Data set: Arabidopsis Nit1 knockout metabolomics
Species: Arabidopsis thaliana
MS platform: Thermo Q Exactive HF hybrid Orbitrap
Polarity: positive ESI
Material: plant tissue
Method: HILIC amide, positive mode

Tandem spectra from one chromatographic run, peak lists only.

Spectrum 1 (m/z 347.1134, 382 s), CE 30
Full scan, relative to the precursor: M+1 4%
152.057(1000)
196.064(48)

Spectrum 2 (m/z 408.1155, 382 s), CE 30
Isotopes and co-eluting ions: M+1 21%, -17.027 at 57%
113.023(12)
152.057(1000)
194.067(13)
408.115(113)

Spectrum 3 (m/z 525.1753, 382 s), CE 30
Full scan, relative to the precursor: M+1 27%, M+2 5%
150.055(795)
168.066(1000)
312.108(12)
330.119(78)

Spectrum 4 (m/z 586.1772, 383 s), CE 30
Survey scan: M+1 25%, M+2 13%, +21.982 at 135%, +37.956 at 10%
196.064(1000)
215.048(15)
391.121(76)

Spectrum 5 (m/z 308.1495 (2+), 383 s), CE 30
59.073(22)
60.081(21)
104.107(79)
204.060(40)
211.050(35)
218.057(30)
219.079(16)
233.062(38)
233.597(14)
240.585(45)
247.594(24)
249.076(90)
249.577(15)
262.599(23)
278.613(1000)
279.114(207)
308.149(472)
409.090(16)

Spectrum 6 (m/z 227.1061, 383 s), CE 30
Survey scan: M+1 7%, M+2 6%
196.064(1000)

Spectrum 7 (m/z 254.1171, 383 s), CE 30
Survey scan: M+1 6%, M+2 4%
59.061(1000)
254.115(16)

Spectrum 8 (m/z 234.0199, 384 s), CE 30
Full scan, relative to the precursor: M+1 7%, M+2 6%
213.686(28)
234.020(1000)

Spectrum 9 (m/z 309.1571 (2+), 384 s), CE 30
59.073(66)
60.081(29)
104.107(33)
126.068(53)
151.039(29)
173.052(110)
181.050(90)
202.589(73)
225.076(512)
275.091(489)
276.095(40)
279.115(63)
279.620(1000)
280.122(178)
309.157(569)
315.086(50)
330.109(103)
334.165(60)

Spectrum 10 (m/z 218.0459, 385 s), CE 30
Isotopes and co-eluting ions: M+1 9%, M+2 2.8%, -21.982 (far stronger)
114.091(22)
218.046(1000)

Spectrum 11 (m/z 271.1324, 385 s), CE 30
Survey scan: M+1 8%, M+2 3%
58.065(216)
76.076(939)
196.064(1000)
271.132(19)

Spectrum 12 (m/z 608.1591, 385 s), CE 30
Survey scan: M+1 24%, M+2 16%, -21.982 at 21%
218.046(1000)
413.102(74)

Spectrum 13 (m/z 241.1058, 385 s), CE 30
196.064(1000)

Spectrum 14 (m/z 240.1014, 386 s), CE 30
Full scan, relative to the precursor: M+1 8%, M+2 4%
95.059(18)
196.064(1000)
216.172(96)
240.102(416)

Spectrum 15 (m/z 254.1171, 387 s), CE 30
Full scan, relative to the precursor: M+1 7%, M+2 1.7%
59.061(1000)
254.117(14)

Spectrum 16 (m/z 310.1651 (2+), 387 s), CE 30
58.065(84)
59.073(191)
92.552(78)
114.565(196)
126.068(183)
144.102(110)
170.057(53)
185.141(51)
207.065(22)
225.075(20)
229.131(68)
251.091(568)
252.094(43)
280.123(52)
280.623(23)
310.165(1000)
332.125(592)
333.129(80)

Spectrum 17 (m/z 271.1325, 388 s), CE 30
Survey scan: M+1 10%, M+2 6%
58.065(224)
76.076(932)
196.064(1000)
217.231(14)
271.133(11)

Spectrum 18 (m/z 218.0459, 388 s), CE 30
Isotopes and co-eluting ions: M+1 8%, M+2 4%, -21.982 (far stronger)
114.091(20)
218.046(1000)

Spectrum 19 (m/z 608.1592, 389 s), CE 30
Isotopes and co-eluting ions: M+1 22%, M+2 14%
218.046(1000)
413.102(76)

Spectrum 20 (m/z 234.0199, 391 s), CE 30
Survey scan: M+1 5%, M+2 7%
217.984(8)
234.020(1000)

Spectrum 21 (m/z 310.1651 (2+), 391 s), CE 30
58.065(85)
59.073(201)
92.552(63)
114.565(149)
126.068(154)
144.102(95)
167.070(66)
170.057(59)
219.939(19)
229.131(68)
251.063(24)
251.091(574)
252.095(20)
280.124(26)
310.165(1000)
332.126(618)
332.171(22)
333.128(72)

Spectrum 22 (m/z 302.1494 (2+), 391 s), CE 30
59.073(67)
60.081(33)
140.071(58)
144.031(38)
166.045(115)
181.049(81)
195.581(95)
225.076(474)
226.080(49)
227.597(19)
260.069(21)
261.076(424)
262.080(20)
272.613(1000)
273.114(221)
302.150(740)
316.095(21)
320.148(68)

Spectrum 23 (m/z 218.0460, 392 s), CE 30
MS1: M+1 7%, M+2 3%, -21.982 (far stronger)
114.092(19)
218.046(1000)

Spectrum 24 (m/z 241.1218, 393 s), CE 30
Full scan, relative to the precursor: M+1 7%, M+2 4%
196.064(1000)
241.122(10)

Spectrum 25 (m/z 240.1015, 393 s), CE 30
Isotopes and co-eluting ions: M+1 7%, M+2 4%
52.059(38)
62.913(44)
194.082(241)
196.064(1000)

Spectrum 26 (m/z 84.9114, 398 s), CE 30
84.911(1000)
85.028(18)
85.048(7)

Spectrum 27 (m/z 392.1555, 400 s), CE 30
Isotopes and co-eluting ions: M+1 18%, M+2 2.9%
54.993(564)
81.034(896)
145.967(594)
245.153(1000)

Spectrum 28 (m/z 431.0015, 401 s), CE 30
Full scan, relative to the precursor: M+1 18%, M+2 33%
84.911(1000)

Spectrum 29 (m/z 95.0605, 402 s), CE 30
68.050(145)
95.060(1000)

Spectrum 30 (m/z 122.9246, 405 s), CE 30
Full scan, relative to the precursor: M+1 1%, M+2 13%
55.013(992)
72.331(882)
74.391(877)
115.754(976)
118.290(1000)

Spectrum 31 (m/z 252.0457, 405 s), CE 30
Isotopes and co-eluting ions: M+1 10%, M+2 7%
61.902(616)
96.081(1000)
138.128(747)
155.121(638)
167.140(650)

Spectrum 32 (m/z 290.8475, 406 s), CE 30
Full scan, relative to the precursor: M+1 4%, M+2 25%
122.925(1000)
206.886(77)

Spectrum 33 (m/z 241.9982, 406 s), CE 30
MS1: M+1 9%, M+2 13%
218.729(19)
241.998(1000)

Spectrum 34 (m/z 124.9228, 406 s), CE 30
68.014(22)
81.045(1000)
83.060(43)
95.060(23)

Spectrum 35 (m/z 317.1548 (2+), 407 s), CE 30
59.073(103)
60.081(51)
73.028(134)
104.107(396)
113.023(101)
174.576(141)
185.044(60)
225.076(297)
244.118(76)
271.097(52)
287.618(1000)
288.120(172)
291.087(204)
315.086(55)
317.155(985)
330.109(125)
331.117(121)
443.134(116)

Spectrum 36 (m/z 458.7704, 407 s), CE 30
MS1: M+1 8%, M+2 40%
122.925(1000)
206.886(497)
214.112(21)
290.847(57)

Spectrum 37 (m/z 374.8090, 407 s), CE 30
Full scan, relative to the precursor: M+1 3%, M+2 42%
122.925(1000)
206.886(402)

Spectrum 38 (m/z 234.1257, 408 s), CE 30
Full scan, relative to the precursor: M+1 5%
77.946(369)
108.940(379)
170.099(371)
218.043(803)
234.125(1000)

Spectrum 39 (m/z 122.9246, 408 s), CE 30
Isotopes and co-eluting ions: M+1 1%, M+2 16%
50.537(751)
57.613(757)
71.893(847)
92.815(1000)
98.980(920)

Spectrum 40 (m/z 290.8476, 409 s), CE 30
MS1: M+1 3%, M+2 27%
122.925(1000)
206.886(85)

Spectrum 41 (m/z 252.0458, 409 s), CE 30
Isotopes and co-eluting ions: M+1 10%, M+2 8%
58.598(635)
60.455(645)
84.669(593)
87.505(639)
141.946(632)
219.024(727)
219.044(1000)

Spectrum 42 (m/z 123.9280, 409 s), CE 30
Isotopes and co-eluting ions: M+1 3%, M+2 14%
55.085(863)
64.033(1000)

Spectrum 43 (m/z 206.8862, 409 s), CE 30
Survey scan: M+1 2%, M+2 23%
122.925(1000)

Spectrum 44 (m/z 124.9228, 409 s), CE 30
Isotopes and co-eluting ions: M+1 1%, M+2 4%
50.829(1000)
73.312(864)

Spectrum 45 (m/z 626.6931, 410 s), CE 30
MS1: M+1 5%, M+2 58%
122.925(1000)
206.886(1000)
290.848(715)
374.810(34)

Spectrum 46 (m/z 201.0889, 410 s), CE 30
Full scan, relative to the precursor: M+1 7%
67.356(858)
68.547(825)
170.504(1000)

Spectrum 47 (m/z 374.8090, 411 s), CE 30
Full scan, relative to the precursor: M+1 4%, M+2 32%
122.925(1000)
206.886(433)
213.304(28)

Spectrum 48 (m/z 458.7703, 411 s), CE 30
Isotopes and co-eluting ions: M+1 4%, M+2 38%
122.925(1000)
206.886(565)
290.847(62)

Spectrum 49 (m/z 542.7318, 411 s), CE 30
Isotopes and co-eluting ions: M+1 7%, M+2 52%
122.925(1000)
206.886(717)
290.847(257)

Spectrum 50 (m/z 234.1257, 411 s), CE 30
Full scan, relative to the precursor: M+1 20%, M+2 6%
57.549(120)
84.679(116)
134.029(124)
217.499(361)
234.126(1000)

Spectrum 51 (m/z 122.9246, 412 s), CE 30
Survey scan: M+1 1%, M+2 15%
59.809(784)
60.516(768)
87.658(715)
94.929(767)
114.765(785)
116.926(888)
122.925(1000)

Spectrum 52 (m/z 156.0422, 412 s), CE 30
74.097(91)
111.092(232)
130.063(137)
156.042(1000)

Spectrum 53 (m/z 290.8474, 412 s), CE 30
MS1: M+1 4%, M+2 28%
122.925(1000)
206.886(87)

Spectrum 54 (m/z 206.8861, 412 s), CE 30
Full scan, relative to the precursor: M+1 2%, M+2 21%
122.925(1000)

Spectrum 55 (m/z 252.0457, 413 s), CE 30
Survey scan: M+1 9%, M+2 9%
61.218(707)
63.335(796)
66.636(742)
74.510(684)
115.864(713)
218.783(1000)
218.803(809)

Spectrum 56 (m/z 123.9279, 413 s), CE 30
55.890(1000)

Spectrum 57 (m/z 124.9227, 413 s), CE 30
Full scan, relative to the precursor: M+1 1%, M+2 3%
50.777(866)
68.957(734)
82.234(727)
84.969(1000)
87.562(831)
91.756(779)
102.366(802)

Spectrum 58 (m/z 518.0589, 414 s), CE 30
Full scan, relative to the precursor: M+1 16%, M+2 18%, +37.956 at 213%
242.061(70)
276.049(224)
438.102(1000)
438.172(14)

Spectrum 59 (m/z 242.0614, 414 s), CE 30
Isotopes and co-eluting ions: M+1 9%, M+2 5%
87.696(237)
110.263(217)
130.296(223)
160.691(239)
220.937(233)
242.061(1000)

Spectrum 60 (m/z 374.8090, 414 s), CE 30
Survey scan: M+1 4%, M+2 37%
122.925(1000)
206.886(418)
213.316(28)

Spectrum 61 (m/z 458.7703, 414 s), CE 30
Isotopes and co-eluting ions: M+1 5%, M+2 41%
122.925(1000)
206.886(618)
212.792(10)
290.848(78)

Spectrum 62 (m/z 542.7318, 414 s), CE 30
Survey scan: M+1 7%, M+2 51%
122.925(1000)
206.886(820)
290.847(305)

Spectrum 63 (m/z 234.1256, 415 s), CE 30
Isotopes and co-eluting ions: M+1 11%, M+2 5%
50.027(110)
103.939(122)
234.126(1000)

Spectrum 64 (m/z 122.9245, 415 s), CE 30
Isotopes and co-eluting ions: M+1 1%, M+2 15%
92.047(900)
100.546(832)
109.058(1000)
117.641(780)

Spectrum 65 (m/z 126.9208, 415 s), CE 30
55.835(834)
73.545(1000)
88.521(865)
103.366(889)

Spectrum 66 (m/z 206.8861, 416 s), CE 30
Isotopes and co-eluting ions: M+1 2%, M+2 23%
122.925(1000)

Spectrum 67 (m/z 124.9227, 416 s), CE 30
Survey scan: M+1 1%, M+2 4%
53.222(1000)
61.917(776)
88.143(776)
101.845(743)

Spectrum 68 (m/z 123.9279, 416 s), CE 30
60.624(1000)

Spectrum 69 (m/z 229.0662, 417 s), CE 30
50.452(127)
53.288(107)
57.128(104)
79.036(108)
141.938(130)
190.334(105)
226.459(139)
229.066(1000)

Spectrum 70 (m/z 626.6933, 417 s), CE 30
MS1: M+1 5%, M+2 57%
122.925(873)
206.886(1000)
290.847(711)
374.808(29)

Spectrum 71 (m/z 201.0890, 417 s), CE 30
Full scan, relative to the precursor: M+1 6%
74.566(871)
82.028(1000)
107.182(862)
117.797(910)

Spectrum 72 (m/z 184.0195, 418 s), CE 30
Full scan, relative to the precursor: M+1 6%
139.124(1000)

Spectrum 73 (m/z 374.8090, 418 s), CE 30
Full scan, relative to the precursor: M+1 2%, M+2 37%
122.925(1000)
148.051(14)
206.886(355)

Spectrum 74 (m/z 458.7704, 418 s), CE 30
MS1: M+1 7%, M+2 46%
122.925(1000)
206.886(535)
212.812(35)
290.847(55)
